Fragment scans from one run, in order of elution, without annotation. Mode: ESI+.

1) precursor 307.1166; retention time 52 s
86.9244 (0.041)
89.9185 (0.039)
116.8397 (0.042)
137.0714 (0.054)
251.0338 (0.101)
265.0497 (0.050)
303.3247 (0.070)
307.1198 (1.000)

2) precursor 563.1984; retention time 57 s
219.0210 (0.097)
219.0465 (0.223)
337.0865 (0.103)
343.0766 (1.000)
353.0607 (0.145)
371.0676 (0.062)
535.2026 (0.153)

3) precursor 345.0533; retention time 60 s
59.0150 (0.029)
77.9054 (0.030)
91.0551 (0.032)
271.0531 (0.053)
299.0469 (0.072)
301.0627 (0.066)
303.3187 (0.041)
317.0562 (1.000)
335.0915 (0.126)

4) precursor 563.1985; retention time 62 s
217.1251 (0.145)
219.1476 (0.053)
219.1675 (0.086)
303.3443 (0.062)
337.0897 (0.071)
343.0300 (0.052)
343.0768 (1.000)
353.0606 (0.141)
371.0739 (0.065)
535.2082 (0.241)

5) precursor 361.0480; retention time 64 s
209.0006 (0.161)
219.0571 (0.114)
224.9986 (0.033)
227.0121 (0.038)
240.9921 (0.035)
303.3287 (0.046)
315.0438 (0.051)
333.0530 (1.000)
338.0877 (0.058)
361.0508 (0.048)

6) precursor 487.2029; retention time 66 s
70.0656 (0.059)
80.0023 (0.052)
128.8391 (0.056)
179.1176 (0.132)
219.0330 (0.239)
247.2956 (0.061)
303.3255 (0.082)
309.0395 (0.062)
469.1897 (0.088)
487.2050 (1.000)

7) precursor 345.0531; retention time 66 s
84.9600 (0.057)
271.0518 (0.055)
299.0475 (0.089)
301.0616 (0.064)
303.3363 (0.044)
317.0518 (1.000)
317.0877 (0.145)
335.0913 (0.348)

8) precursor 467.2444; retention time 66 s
79.9864 (0.052)
81.9797 (0.052)
184.9397 (0.060)
219.0369 (0.101)
219.0588 (0.161)
303.3298 (0.070)
403.2280 (0.142)
421.2368 (0.075)
449.2366 (0.123)
467.2455 (1.000)

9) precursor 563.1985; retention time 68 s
109.0204 (0.023)
116.0896 (0.026)
219.0523 (0.101)
288.0733 (0.027)
303.3338 (0.035)
337.0880 (0.071)
343.0768 (1.000)
353.0621 (0.130)
371.0710 (0.106)
535.2054 (0.205)

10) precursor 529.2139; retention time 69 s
70.0658 (0.141)
137.0709 (0.104)
165.1384 (0.091)
193.1338 (0.221)
289.0657 (0.071)
291.0831 (0.105)
309.0923 (0.125)
337.0875 (0.737)
483.2137 (0.071)
501.2188 (1.000)

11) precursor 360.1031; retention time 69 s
70.0657 (0.198)
137.0724 (0.117)
193.1332 (0.243)
219.0461 (0.268)
224.0031 (0.184)
275.0733 (0.088)
291.0807 (0.149)
303.3417 (0.073)
309.0928 (0.170)
337.0878 (1.000)

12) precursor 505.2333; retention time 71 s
84.9602 (0.679)
102.9706 (0.069)
217.2566 (0.043)
267.1006 (0.053)
285.1119 (0.350)
295.0983 (0.103)
303.1224 (0.194)
313.1067 (1.000)
331.1173 (0.287)
477.2012 (0.048)

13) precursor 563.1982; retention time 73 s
70.0657 (0.021)
193.1326 (0.021)
218.9403 (0.056)
297.0702 (0.021)
325.0672 (0.036)
337.0863 (0.073)
343.0768 (1.000)
353.0611 (0.137)
371.0710 (0.055)
535.2034 (0.192)

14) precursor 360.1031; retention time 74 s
70.0657 (0.162)
165.1396 (0.095)
193.1339 (0.206)
218.8291 (0.169)
219.0367 (0.096)
219.0569 (0.112)
224.0034 (0.097)
291.0810 (0.120)
309.0908 (0.160)
337.0870 (1.000)

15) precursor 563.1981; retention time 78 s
70.0658 (0.024)
218.9307 (0.021)
218.9554 (0.037)
325.0677 (0.037)
337.0886 (0.071)
343.0769 (1.000)
353.0614 (0.154)
371.0720 (0.049)
535.2032 (0.205)

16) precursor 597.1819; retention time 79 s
54.0603 (0.051)
151.8941 (0.052)
167.8993 (0.051)
219.0657 (0.205)
320.3216 (0.055)
343.0773 (1.000)
353.0605 (0.153)
429.7238 (0.055)
430.8161 (0.054)
569.1863 (0.064)

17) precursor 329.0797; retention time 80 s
84.9603 (0.057)
217.1711 (0.101)
267.0788 (0.154)
281.0580 (0.037)
283.0739 (0.081)
285.0887 (0.185)
301.0860 (1.000)
311.0690 (0.086)
319.0964 (0.434)
329.0793 (0.149)

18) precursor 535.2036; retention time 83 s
122.8960 (0.046)
212.8103 (0.048)
296.2788 (0.050)
303.3271 (0.089)
315.0656 (0.106)
323.1370 (0.060)
325.0675 (0.074)
343.0770 (1.000)
402.9144 (0.047)
535.2032 (0.169)

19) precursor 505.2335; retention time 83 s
84.9603 (0.636)
102.9708 (0.086)
267.1024 (0.071)
285.1122 (0.376)
295.0952 (0.095)
303.1229 (0.232)
303.3213 (0.029)
313.1069 (1.000)
313.1488 (0.026)
331.1174 (0.271)

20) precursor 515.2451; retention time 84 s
219.0574 (0.163)
261.7940 (0.053)
303.3259 (0.075)
323.1183 (0.060)
341.0793 (0.070)
343.2323 (0.056)
423.2339 (0.070)
451.2274 (0.169)
497.2361 (0.173)
515.2456 (1.000)

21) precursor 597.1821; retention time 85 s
216.9912 (0.149)
217.0261 (0.062)
217.0586 (0.123)
217.0809 (0.115)
303.3360 (0.069)
343.0769 (1.000)
353.0618 (0.128)
517.2229 (0.055)
517.9351 (0.039)
569.1868 (0.151)

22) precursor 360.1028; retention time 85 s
70.0657 (0.181)
137.0701 (0.108)
193.1336 (0.236)
196.0084 (0.105)
219.0794 (0.117)
224.0035 (0.153)
289.0662 (0.089)
291.0792 (0.086)
309.0918 (0.215)
337.0876 (1.000)

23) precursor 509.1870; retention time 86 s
217.1113 (0.257)
256.0469 (0.033)
303.3324 (0.056)
307.0478 (0.033)
317.0602 (1.000)
317.1001 (0.067)
317.1292 (0.059)
318.0610 (0.048)
349.3904 (0.032)
509.1887 (0.113)

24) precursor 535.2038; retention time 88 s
52.0473 (0.039)
58.9694 (0.033)
303.3275 (0.044)
315.0669 (0.062)
325.0675 (0.073)
343.0293 (0.051)
343.0769 (1.000)
535.1998 (0.249)

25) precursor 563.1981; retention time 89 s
325.0664 (0.037)
337.0883 (0.076)
343.0770 (1.000)
353.0611 (0.150)
371.0718 (0.048)
535.2036 (0.160)

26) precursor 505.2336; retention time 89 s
84.9603 (0.674)
102.9705 (0.083)
267.1026 (0.082)
285.1121 (0.363)
295.0963 (0.103)
303.1226 (0.215)
313.1071 (1.000)
331.1175 (0.273)

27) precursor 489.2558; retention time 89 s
193.1330 (0.218)
219.1726 (0.102)
269.1342 (0.157)
279.1207 (0.073)
287.1468 (0.265)
297.1295 (1.000)
315.1400 (0.648)
461.2641 (0.055)
479.2720 (0.080)
489.2569 (0.060)

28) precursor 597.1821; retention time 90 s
197.8379 (0.030)
248.0546 (0.029)
252.0566 (0.034)
333.7350 (0.030)
343.0293 (0.041)
343.0768 (1.000)
353.0613 (0.150)
371.0716 (0.054)
377.1016 (0.036)
569.1851 (0.113)

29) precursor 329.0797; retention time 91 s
84.9603 (0.059)
154.0175 (0.030)
229.0265 (0.033)
267.0791 (0.095)
283.0737 (0.107)
285.0894 (0.146)
301.0860 (1.000)
311.0687 (0.074)
319.0965 (0.416)
329.0800 (0.115)

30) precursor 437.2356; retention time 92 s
77.0601 (0.025)
216.8913 (0.027)
219.0745 (0.101)
234.9023 (0.046)
244.8861 (0.112)
303.3239 (0.033)
409.0147 (0.065)
437.2358 (1.000)

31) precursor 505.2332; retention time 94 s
84.9602 (0.655)
102.9708 (0.091)
267.1000 (0.061)
285.1120 (0.306)
295.0973 (0.092)
303.1226 (0.144)
313.1067 (1.000)
313.1483 (0.027)
331.1172 (0.267)
477.2401 (0.027)

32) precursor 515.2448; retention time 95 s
112.9375 (0.034)
303.3252 (0.055)
323.1173 (0.073)
341.0822 (0.130)
423.2310 (0.063)
451.2275 (0.089)
469.2363 (0.053)
479.2305 (0.061)
497.2342 (0.181)
515.2450 (1.000)

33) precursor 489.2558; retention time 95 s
193.1335 (0.166)
219.0817 (0.143)
251.1241 (0.069)
261.7341 (0.045)
269.1347 (0.113)
287.1450 (0.231)
297.1290 (1.000)
303.3440 (0.047)
315.1399 (0.545)
403.2620 (0.042)

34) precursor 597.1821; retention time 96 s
216.8835 (0.058)
216.9109 (0.052)
288.0711 (0.030)
303.3172 (0.027)
325.0666 (0.029)
343.0770 (1.000)
353.0613 (0.139)
371.0717 (0.048)
517.2200 (0.043)
569.1859 (0.109)

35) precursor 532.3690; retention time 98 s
74.0970 (1.000)
83.0513 (0.052)
115.0416 (0.062)
151.0336 (0.059)
218.2705 (0.238)
303.3318 (0.130)
339.0818 (0.076)
340.0874 (0.093)
427.4720 (0.064)
504.2282 (0.646)

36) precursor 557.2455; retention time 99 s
193.1334 (0.184)
219.0696 (0.124)
219.0944 (0.138)
303.1200 (0.113)
309.0923 (0.684)
313.1033 (0.088)
365.0727 (0.105)
365.1186 (1.000)
383.0844 (0.102)
501.2189 (0.120)

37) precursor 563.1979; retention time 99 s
325.0668 (0.035)
337.0872 (0.081)
343.0766 (1.000)
353.0606 (0.152)
371.0711 (0.058)
535.2031 (0.184)

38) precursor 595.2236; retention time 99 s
204.9972 (0.091)
217.9610 (0.079)
272.0032 (0.057)
300.0215 (0.077)
337.0891 (0.111)
357.0925 (0.157)
375.1031 (1.000)
385.0874 (0.113)
549.2208 (0.057)
567.2305 (0.312)

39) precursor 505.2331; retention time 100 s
84.9602 (0.634)
102.9706 (0.106)
267.1018 (0.052)
285.1122 (0.353)
295.0962 (0.098)
303.1227 (0.205)
313.1068 (1.000)
331.1171 (0.275)
336.1230 (0.029)

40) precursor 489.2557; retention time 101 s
193.1330 (0.160)
251.1238 (0.057)
269.1344 (0.104)
279.1170 (0.076)
287.1458 (0.184)
297.1298 (1.000)
315.1396 (0.461)
461.2611 (0.042)
479.2681 (0.090)
489.2583 (0.043)

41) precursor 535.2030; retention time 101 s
217.9101 (0.172)
217.9358 (0.105)
303.3040 (0.056)
343.0764 (1.000)
535.2104 (0.226)

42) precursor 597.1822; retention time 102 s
297.0710 (0.023)
325.0674 (0.036)
343.0768 (1.000)
353.0612 (0.155)
371.0721 (0.055)
569.1895 (0.132)

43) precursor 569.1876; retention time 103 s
140.0846 (0.063)
217.1522 (0.346)
303.3202 (0.082)
342.9893 (0.098)
343.0765 (1.000)
361.0063 (0.060)
452.4597 (0.054)
569.1864 (0.188)

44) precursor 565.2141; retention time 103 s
86.0970 (0.030)
288.0714 (0.030)
301.0872 (0.038)
303.3165 (0.029)
325.0660 (0.036)
343.0294 (0.042)
343.0768 (1.000)
345.0796 (0.052)
353.0620 (0.142)
537.2194 (0.187)

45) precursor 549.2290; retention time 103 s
303.3182 (0.119)
305.1098 (0.061)
323.1192 (0.110)
341.0805 (0.160)
457.2178 (0.073)
485.2152 (0.107)
513.2153 (0.075)
531.2164 (0.199)
536.8420 (0.060)
549.2295 (1.000)

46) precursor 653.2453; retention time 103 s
218.9465 (0.064)
336.0842 (0.022)
341.0798 (0.022)
342.0789 (0.022)
343.0768 (1.000)
409.1234 (0.287)
427.1341 (0.232)
569.1870 (0.051)

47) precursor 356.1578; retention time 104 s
70.0657 (0.026)
91.0578 (0.051)
92.0571 (0.026)
109.1507 (0.024)
286.0105 (0.030)
299.0478 (0.022)
317.0565 (0.133)
328.0538 (0.026)
342.0804 (0.069)
356.1579 (1.000)

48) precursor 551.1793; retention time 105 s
217.9584 (0.102)
217.9845 (0.054)
288.0695 (0.055)
297.0710 (0.047)
303.3302 (0.049)
307.1021 (0.064)
325.0658 (0.085)
325.1138 (0.089)
343.0769 (1.000)
533.2266 (0.052)

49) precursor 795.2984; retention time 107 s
106.1218 (0.057)
115.0073 (0.054)
303.3395 (0.185)
343.0771 (1.000)
502.7826 (0.062)
545.5459 (0.056)
569.1872 (0.230)

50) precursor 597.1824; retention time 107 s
325.0666 (0.039)
327.0822 (0.026)
342.0815 (0.021)
343.0768 (1.000)
353.0612 (0.138)
371.0717 (0.079)
569.1877 (0.123)

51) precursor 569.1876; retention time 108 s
141.9500 (0.045)
219.0935 (0.164)
303.3242 (0.068)
343.0764 (1.000)
345.0891 (0.051)
363.0045 (0.045)
569.1862 (0.192)

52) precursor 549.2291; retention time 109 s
70.0664 (0.068)
218.9553 (0.231)
303.3412 (0.073)
323.1170 (0.116)
341.0811 (0.217)
343.0773 (0.079)
457.2146 (0.088)
485.2139 (0.138)
531.2190 (0.252)
549.2315 (1.000)

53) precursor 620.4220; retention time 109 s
57.0707 (0.107)
74.0970 (1.000)
89.0605 (0.097)
164.8919 (0.049)
303.3460 (0.076)
333.7127 (0.056)
335.0262 (0.058)
464.4219 (0.051)

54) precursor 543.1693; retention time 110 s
70.0659 (0.047)
138.8923 (0.038)
169.9878 (0.038)
222.0787 (0.039)
271.0522 (0.040)
299.0480 (0.108)
300.0498 (0.077)
303.3352 (0.060)
317.0584 (1.000)
318.0613 (0.128)

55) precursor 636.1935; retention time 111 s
89.0600 (0.082)
217.0440 (0.401)
235.0197 (0.185)
303.3373 (0.110)
343.0751 (0.222)
353.0622 (0.112)
364.0757 (0.522)
382.0877 (1.000)
392.0749 (0.165)
523.3361 (0.073)

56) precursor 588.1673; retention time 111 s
70.0658 (0.429)
104.0622 (0.243)
173.1207 (0.264)
201.1148 (0.108)
219.0862 (0.248)
299.0472 (0.131)
317.0584 (1.000)
345.0528 (0.286)
451.1057 (0.095)
570.2274 (0.088)

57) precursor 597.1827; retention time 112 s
297.0716 (0.021)
325.0664 (0.033)
327.0827 (0.022)
343.0769 (1.000)
353.0612 (0.165)
371.0714 (0.039)
569.1884 (0.107)

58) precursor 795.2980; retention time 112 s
97.1118 (0.055)
105.0549 (0.052)
200.9672 (0.054)
218.2024 (0.133)
218.2265 (0.113)
303.3261 (0.073)
343.0768 (1.000)
403.4199 (0.048)
569.1880 (0.287)
627.7131 (0.065)

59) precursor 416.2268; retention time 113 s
102.0555 (0.057)
108.1047 (0.060)
188.7807 (0.071)
219.0755 (0.187)
227.1654 (0.055)
264.1807 (0.060)
271.1854 (0.067)
303.3270 (0.087)
371.2076 (0.449)
416.2285 (1.000)

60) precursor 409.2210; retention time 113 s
97.9009 (0.048)
187.0135 (0.048)
297.1840 (0.046)
303.3271 (0.069)
359.2448 (0.059)
365.2645 (0.043)
409.2216 (1.000)

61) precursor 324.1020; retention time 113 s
136.0617 (0.030)
154.0177 (0.023)
172.0279 (0.023)
219.0820 (0.035)
283.0750 (0.079)
301.0860 (1.000)
319.0967 (0.443)

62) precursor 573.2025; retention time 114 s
217.1611 (0.112)
283.0764 (0.101)
301.0467 (0.030)
301.0863 (1.000)
301.1263 (0.028)
303.3252 (0.038)
319.0966 (0.439)
329.0820 (0.237)
345.0783 (0.058)
347.0900 (0.062)

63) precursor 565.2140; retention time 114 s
216.8872 (0.100)
297.0728 (0.023)
301.0868 (0.092)
339.1037 (0.021)
343.0770 (1.000)
353.0619 (0.167)
371.0722 (0.027)
537.2193 (0.208)

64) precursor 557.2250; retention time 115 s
219.0703 (0.040)
219.0965 (0.058)
285.1097 (0.083)
303.1193 (0.669)
303.3319 (0.030)
313.1034 (1.000)
318.0637 (0.035)
321.1290 (0.184)
331.1140 (0.319)
349.1262 (0.050)

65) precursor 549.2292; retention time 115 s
61.0239 (0.045)
305.1072 (0.061)
323.1170 (0.131)
341.0814 (0.199)
457.2199 (0.057)
485.2114 (0.136)
503.2249 (0.076)
513.2030 (0.076)
531.2175 (0.234)
549.2294 (1.000)

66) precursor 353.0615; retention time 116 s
91.0546 (0.063)
211.1225 (0.038)
218.9891 (0.062)
239.1290 (0.040)
270.0601 (0.035)
297.0711 (0.040)
325.0549 (0.116)
327.0818 (0.041)
343.0769 (1.000)
353.0590 (0.069)

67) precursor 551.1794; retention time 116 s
103.0486 (0.046)
295.0750 (0.064)
325.0739 (0.223)
325.1073 (0.057)
343.0767 (1.000)
389.9290 (0.047)

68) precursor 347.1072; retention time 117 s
136.0618 (0.025)
139.0843 (0.300)
196.0941 (0.068)
217.0439 (0.060)
219.0123 (0.038)
258.0576 (0.045)
301.0647 (0.040)
319.0742 (0.632)
329.0961 (0.066)
347.1071 (1.000)

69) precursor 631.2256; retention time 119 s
135.9055 (0.055)
210.9829 (0.109)
219.0967 (0.152)
299.0141 (0.236)
300.0226 (0.101)
303.0460 (0.139)
303.3243 (0.071)
391.0765 (1.000)
409.0886 (0.614)
603.2283 (0.120)

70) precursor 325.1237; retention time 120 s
140.1432 (0.090)
153.1020 (0.082)
196.0445 (0.077)
197.0036 (0.087)
239.0500 (0.172)
251.0489 (0.094)
253.0663 (0.089)
265.0650 (0.090)
283.0760 (0.113)
325.1228 (1.000)

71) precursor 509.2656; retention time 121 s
84.9602 (0.900)
102.9706 (0.073)
256.1317 (0.049)
269.1170 (0.148)
287.1275 (0.580)
297.1127 (0.071)
305.1390 (0.426)
315.1228 (1.000)
333.1334 (0.485)
398.2425 (0.050)

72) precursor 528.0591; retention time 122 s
241.2769 (0.049)
342.9894 (1.000)
361.0007 (0.751)
366.0059 (0.364)
385.0001 (0.055)
397.0001 (0.103)
413.2696 (0.053)
420.9999 (0.083)
515.7405 (0.052)

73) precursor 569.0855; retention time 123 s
125.9479 (0.076)
217.8403 (0.142)
217.8661 (0.231)
303.3300 (0.103)
342.9898 (1.000)
350.9993 (0.099)
360.9997 (0.769)
366.0047 (0.448)
397.0008 (0.133)
421.0004 (0.111)

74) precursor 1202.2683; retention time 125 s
303.3467 (0.055)
342.9899 (0.070)
356.0694 (0.261)
593.9188 (0.041)
594.0244 (0.913)
595.0285 (1.000)
608.1101 (0.465)
756.0720 (0.060)
757.0868 (0.116)
770.1658 (0.239)

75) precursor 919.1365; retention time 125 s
219.0639 (0.054)
219.0885 (0.035)
324.9808 (0.023)
342.9898 (0.211)
361.0004 (0.124)
385.0016 (0.023)
397.0015 (0.022)
594.0253 (0.171)
595.0296 (1.000)
757.0812 (0.022)

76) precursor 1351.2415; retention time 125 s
205.7796 (0.042)
303.3115 (0.087)
342.9926 (0.088)
360.9977 (0.102)
463.7243 (0.045)
594.0251 (0.531)
595.0305 (1.000)
757.0828 (0.134)
988.7689 (0.056)

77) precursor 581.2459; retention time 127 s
173.2118 (0.049)
217.0475 (0.079)
217.0733 (0.297)
284.0755 (0.109)
303.3161 (0.081)
345.0926 (1.000)
389.9265 (0.054)
553.2484 (0.243)

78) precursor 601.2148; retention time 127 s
70.0660 (0.036)
217.9751 (0.171)
284.0757 (0.079)
303.3219 (0.038)
336.7993 (0.035)
345.0927 (1.000)
355.0794 (0.059)
496.4291 (0.041)
517.8708 (0.036)
573.2208 (0.153)

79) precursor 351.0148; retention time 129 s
178.0323 (0.215)
179.0400 (0.857)
181.0360 (0.053)
188.0697 (0.058)
217.7881 (0.127)
249.0697 (0.043)
303.3196 (0.040)
333.0916 (0.047)
346.0966 (0.141)
351.0149 (1.000)

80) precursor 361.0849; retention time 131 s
91.0549 (0.032)
101.0063 (0.042)
146.9191 (0.030)
156.0805 (0.033)
188.7942 (0.030)
272.0741 (0.084)
279.1856 (0.028)
303.3170 (0.030)
315.0802 (0.065)
333.0895 (1.000)

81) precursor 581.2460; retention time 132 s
153.0054 (0.036)
216.8756 (0.332)
284.0768 (0.055)
303.3261 (0.077)
331.0261 (0.034)
345.0929 (1.000)
355.0794 (0.055)
553.2481 (0.241)

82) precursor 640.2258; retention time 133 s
61.9867 (0.052)
130.0656 (0.082)
208.0840 (0.069)
219.0626 (0.203)
227.0769 (0.053)
345.0949 (0.094)
348.0819 (0.058)
366.0934 (0.284)
384.1036 (1.000)
594.2224 (0.072)

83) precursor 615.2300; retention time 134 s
218.0399 (0.147)
284.0768 (0.094)
298.0908 (0.109)
303.3353 (0.046)
304.1025 (0.043)
345.0924 (1.000)
359.1082 (0.938)
359.1588 (0.071)
373.0882 (0.040)
587.2347 (0.287)

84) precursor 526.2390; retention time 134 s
230.0901 (0.058)
246.1212 (0.091)
259.0804 (0.052)
275.1115 (0.257)
343.1743 (0.091)
388.1955 (0.233)
438.1737 (0.088)
481.2172 (0.279)
483.1946 (0.078)
526.2386 (1.000)

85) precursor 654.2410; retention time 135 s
107.0208 (0.055)
219.0790 (0.226)
303.3361 (0.104)
362.0966 (0.096)
380.1090 (0.215)
398.1190 (1.000)

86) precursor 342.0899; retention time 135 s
91.0547 (0.041)
123.0443 (0.040)
165.0002 (0.027)
178.1591 (0.147)
217.1107 (0.028)
258.0575 (0.075)
276.0207 (0.029)
301.0633 (0.062)
319.0740 (1.000)
342.0900 (0.023)

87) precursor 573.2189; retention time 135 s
199.1132 (0.034)
217.1980 (0.162)
217.2231 (0.073)
284.0771 (0.101)
303.3459 (0.038)
315.6722 (0.035)
345.0924 (1.000)
573.2159 (0.181)

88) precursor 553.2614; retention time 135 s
303.3377 (0.086)
343.0987 (0.201)
345.0928 (0.242)
383.1309 (0.051)
401.1416 (0.099)
419.1495 (0.074)
462.2041 (0.052)
517.2416 (0.056)
535.2509 (0.202)
553.2602 (1.000)

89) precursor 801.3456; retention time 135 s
81.9693 (0.048)
219.0753 (0.149)
284.0764 (0.097)
308.1739 (0.051)
345.0925 (1.000)
461.4395 (0.046)
573.2171 (0.315)

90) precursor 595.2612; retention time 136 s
52.9674 (0.041)
132.9017 (0.032)
194.8468 (0.034)
298.0912 (0.078)
359.1082 (1.000)
387.1086 (0.037)
471.4315 (0.040)
567.2658 (0.237)

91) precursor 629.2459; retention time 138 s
77.0529 (0.063)
217.0336 (0.218)
217.0601 (0.182)
298.0923 (0.129)
303.3238 (0.114)
359.1081 (1.000)
393.0887 (0.135)
601.2477 (0.128)

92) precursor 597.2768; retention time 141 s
259.0808 (0.032)
275.1114 (0.342)
303.3372 (0.086)
317.1583 (0.616)
345.1536 (0.057)
359.1100 (0.038)
361.1065 (0.076)
552.2524 (0.218)
569.2634 (0.039)
597.2755 (1.000)

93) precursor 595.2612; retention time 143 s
86.0966 (0.057)
217.0530 (0.121)
280.0821 (0.026)
298.0924 (0.113)
303.3185 (0.023)
345.0886 (0.034)
353.1165 (0.024)
359.1079 (1.000)
387.1006 (0.032)
567.2652 (0.238)

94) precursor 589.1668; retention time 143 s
307.0078 (0.350)
325.1259 (0.076)
335.0033 (0.131)
337.0200 (0.219)
353.0137 (1.000)
362.9979 (0.365)
381.0082 (0.486)
381.1495 (0.082)
399.1249 (0.085)
561.1699 (0.266)

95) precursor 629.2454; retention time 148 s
120.0803 (0.028)
280.0806 (0.027)
298.0910 (0.121)
359.1083 (1.000)
369.0910 (0.024)
375.0834 (0.027)
387.1036 (0.051)
393.0913 (0.075)
601.2499 (0.203)

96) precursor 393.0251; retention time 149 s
162.0374 (0.226)
178.0321 (0.783)
179.0404 (1.000)
186.0376 (0.154)
219.0741 (0.139)
219.0988 (0.110)
302.9934 (0.212)
314.9945 (0.522)
333.0014 (0.116)
393.0252 (0.999)

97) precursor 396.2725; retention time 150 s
130.0648 (0.049)
131.0689 (0.027)
136.0623 (0.029)
178.1455 (0.026)
217.1316 (0.158)
303.3320 (0.056)
355.0906 (0.037)
368.0778 (0.098)
373.1023 (0.240)
396.2725 (1.000)

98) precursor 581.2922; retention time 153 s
217.7834 (0.574)
217.8087 (0.246)
264.0590 (0.168)
297.3555 (0.157)
303.3369 (0.211)
357.1122 (0.640)
400.2197 (0.216)
415.1575 (0.314)
563.2785 (1.000)

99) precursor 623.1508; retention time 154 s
298.0919 (0.045)
307.0086 (0.239)
319.0068 (0.036)
335.0038 (0.073)
337.0189 (0.211)
353.0133 (1.000)
359.1084 (0.359)
362.9981 (0.363)
381.0086 (0.510)
595.1564 (0.224)

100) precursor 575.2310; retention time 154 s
217.1235 (0.034)
217.1490 (0.062)
272.0727 (0.074)
303.3328 (0.024)
315.0431 (0.023)
315.0807 (0.076)
333.0897 (1.000)
334.0920 (0.155)
356.1057 (0.022)
557.1871 (0.117)

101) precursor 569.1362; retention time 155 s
91.0547 (0.033)
219.0946 (0.111)
272.0733 (0.138)
315.0793 (0.067)
333.0897 (1.000)
333.1364 (0.037)
345.0286 (0.269)
363.0406 (0.061)
512.0629 (0.041)
569.1412 (0.211)

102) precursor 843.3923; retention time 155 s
105.8594 (0.037)
130.9992 (0.035)
217.0590 (0.244)
226.0295 (0.035)
298.0907 (0.094)
303.3093 (0.047)
303.3453 (0.041)
358.1119 (0.038)
359.1082 (1.000)
601.2504 (0.347)

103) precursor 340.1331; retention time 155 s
86.0969 (0.043)
146.0963 (0.034)
192.1371 (0.034)
219.0916 (0.061)
247.1003 (0.040)
265.1112 (0.034)
299.1082 (0.084)
317.1172 (1.000)
330.0365 (0.032)
335.1276 (0.440)

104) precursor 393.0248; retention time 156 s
162.0369 (0.154)
178.0321 (0.751)
179.0399 (0.717)
186.0370 (0.115)
204.0477 (0.128)
218.2485 (0.177)
302.9931 (0.138)
314.9932 (0.440)
333.0034 (0.143)
393.0251 (1.000)

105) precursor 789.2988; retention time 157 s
165.0660 (0.069)
170.0449 (0.079)
182.0923 (0.302)
184.0538 (0.137)
223.1076 (1.000)
251.1014 (0.164)
285.1019 (0.151)
303.3319 (0.194)
432.1869 (0.206)
476.1708 (0.100)

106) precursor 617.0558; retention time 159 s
254.0579 (0.070)
303.3194 (0.155)
307.0076 (0.338)
335.0019 (0.063)
337.0186 (0.230)
353.0135 (1.000)
362.9967 (0.338)
381.0088 (0.456)

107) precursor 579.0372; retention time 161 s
109.9514 (0.017)
279.9671 (0.023)
315.0521 (0.041)
324.9823 (0.044)
342.9408 (0.025)
342.9900 (0.839)
361.0006 (0.586)
366.0071 (0.025)
534.1910 (0.019)
579.0374 (1.000)

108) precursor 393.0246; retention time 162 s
162.0379 (0.103)
178.0320 (0.306)
179.0401 (0.362)
255.0651 (0.426)
266.0500 (0.327)
275.0551 (1.000)
284.0606 (0.317)
313.0558 (0.252)
314.9934 (0.216)
393.0257 (0.487)

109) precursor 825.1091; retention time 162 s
74.0141 (0.028)
93.9111 (0.030)
219.0770 (0.126)
295.1294 (0.030)
307.0081 (0.447)
335.0039 (0.065)
353.0139 (0.396)
571.0546 (0.087)
589.0612 (1.000)
770.7947 (0.033)

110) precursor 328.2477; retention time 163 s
81.0704 (0.139)
100.1126 (1.000)
126.1278 (0.238)
154.1227 (0.118)
219.0757 (0.134)
264.2327 (0.246)
282.2435 (0.841)
292.2275 (0.384)
310.2374 (0.340)
328.2523 (0.825)

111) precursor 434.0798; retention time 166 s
130.0558 (0.046)
130.0651 (0.245)
176.0160 (0.043)
276.0465 (0.103)
277.0273 (0.045)
297.0192 (0.137)
303.3349 (0.082)
315.0300 (0.098)
388.0773 (0.055)
406.0846 (1.000)

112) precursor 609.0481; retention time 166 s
121.0521 (0.035)
219.0777 (0.144)
268.2182 (0.048)
303.3246 (0.049)
342.9900 (0.564)
360.9997 (0.441)
594.0197 (0.124)
609.0479 (1.000)

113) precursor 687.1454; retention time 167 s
219.0803 (0.215)
302.0369 (0.125)
337.0188 (0.327)
367.0303 (0.182)
375.0804 (0.142)
383.0244 (1.000)
393.0088 (0.346)
393.0928 (0.327)
411.0201 (0.477)
659.1489 (0.201)

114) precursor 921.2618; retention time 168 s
303.3117 (0.094)
303.3503 (0.100)
350.9981 (0.835)
365.9894 (0.062)
445.0141 (0.645)
536.0661 (0.087)
550.0435 (0.146)
568.0557 (0.063)
627.1251 (0.323)
645.1363 (1.000)

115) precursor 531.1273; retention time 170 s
113.0211 (0.141)
263.0595 (0.058)
285.0398 (0.095)
303.3232 (0.034)
321.0187 (0.069)
329.8930 (0.029)
399.0847 (0.056)
411.0816 (0.036)
441.0954 (1.000)
531.1288 (0.411)

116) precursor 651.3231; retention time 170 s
57.9077 (0.041)
70.0658 (0.105)
131.0970 (0.049)
203.9379 (0.043)
219.2792 (0.106)
290.2921 (0.053)
329.1573 (0.262)
371.2051 (0.595)
606.2996 (0.134)
651.3223 (1.000)

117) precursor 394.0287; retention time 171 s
163.0414 (0.250)
178.0324 (0.179)
179.0390 (0.741)
180.0434 (0.890)
187.0405 (0.221)
204.0675 (0.131)
303.9975 (0.139)
314.9941 (0.142)
315.9967 (0.567)
394.0290 (1.000)

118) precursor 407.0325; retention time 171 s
219.0733 (0.172)
219.0960 (0.095)
260.0732 (0.082)
324.9804 (0.091)
342.9899 (1.000)
343.1177 (0.096)
350.9983 (0.081)
352.9884 (0.074)
361.0001 (0.835)
366.0055 (0.175)

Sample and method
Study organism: Staphylococcus
Instrument: Q Exactive HF
Preparation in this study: Butanol extraction of culture supernatant; LC-MS/MS on Q Exactive HF.
Title: Staphylococcus epidermidis antimicrobial peptides and heterologous BGC knockout
Repository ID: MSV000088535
